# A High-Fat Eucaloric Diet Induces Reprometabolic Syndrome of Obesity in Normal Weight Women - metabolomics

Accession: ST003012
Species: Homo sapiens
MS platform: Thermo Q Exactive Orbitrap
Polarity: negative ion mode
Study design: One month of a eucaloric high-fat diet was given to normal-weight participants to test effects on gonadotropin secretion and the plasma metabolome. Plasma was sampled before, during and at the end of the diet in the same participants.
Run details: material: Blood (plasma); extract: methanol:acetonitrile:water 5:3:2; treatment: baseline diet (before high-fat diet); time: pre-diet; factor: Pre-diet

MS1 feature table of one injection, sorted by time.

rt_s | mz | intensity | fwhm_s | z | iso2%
91 | 778.957 | 5.4e4 | 5 | - | -
91 | 740.982 | 4.8e4 | 5 | - | -
91 | 644.962 | 4.4e4 | 4 | - | -
91 | 157.011 | 3.9e4 | 11 | - | -
91 | 90.008 | 3.6e4 | 2 | - | -
91 | 109.985 | 3.4e4 | 18 | - | -
91 | 199.069 | 2.6e4 | 8 | - | -
91 | 640.971 | 2.1e4 | 3 | - | -
91 | 134.046 | 2.0e4 | 8 | - | -
91 | 87.027 | 1.9e4 | 3 | - | -
91 | 173.006 | 1.7e4 | 4 | - | -
91 | 263.013 | 3.8e5 | 11 | - | -
91 | 508.986 | 3.5e5 | 8 | 1 | -
91 | 345.016 | 3.2e5 | 10 | - | -
91 | 590.989 | 2.3e5 | 7 | - | -
91 | 113.980 | 9.8e4 | 13 | - | -
91 | 658.978 | 9.4e4 | 6 | 1 | -
91 | 495.007 | 8.0e4 | 7 | - | -
91 | 642.982 | 7.8e4 | 7 | - | -
91 | 754.997 | 6.6e4 | 5 | - | -
91 | 142.011 | 6.6e4 | 14 | - | -
91 | 792.972 | 5.3e4 | 6 | - | -
91 | 874.975 | 4.1e4 | 6 | - | -
91 | 860.959 | 4.1e4 | 5 | - | -
91 | 577.009 | 2.4e4 | 6 | - | -
91 | 558.968 | 2.3e4 | 5 | - | -
91 | 629.969 | 2.0e4 | 3 | - | -
91 | 104.017 | 2.0e4 | 9 | - | -
91 | 131.035 | 1.9e4 | 3 | - | -
91 | 928.946 | 1.8e4 | 2 | - | -
91 | 672.946 | 1.8e4 | 3 | - | -
91 | 153.066 | 1.7e4 | 3 | - | -
91 | 67.223 | 1.6e4 | 5 | - | -
91 | 82.002 | 5.7e4 | 5 | - | -
91 | 141.029 | 4.8e4 | 2 | - | -
91 | 158.938 | 2.2e4 | 4 | - | -
91 | 495.974 | 2.0e4 | 4 | - | -
92 | 509.022 | 6.9e4 | 7 | - | -
92 | 504.996 | 4.9e4 | 6 | - | -
92 | 140.971 | 3.5e4 | 3 | - | -
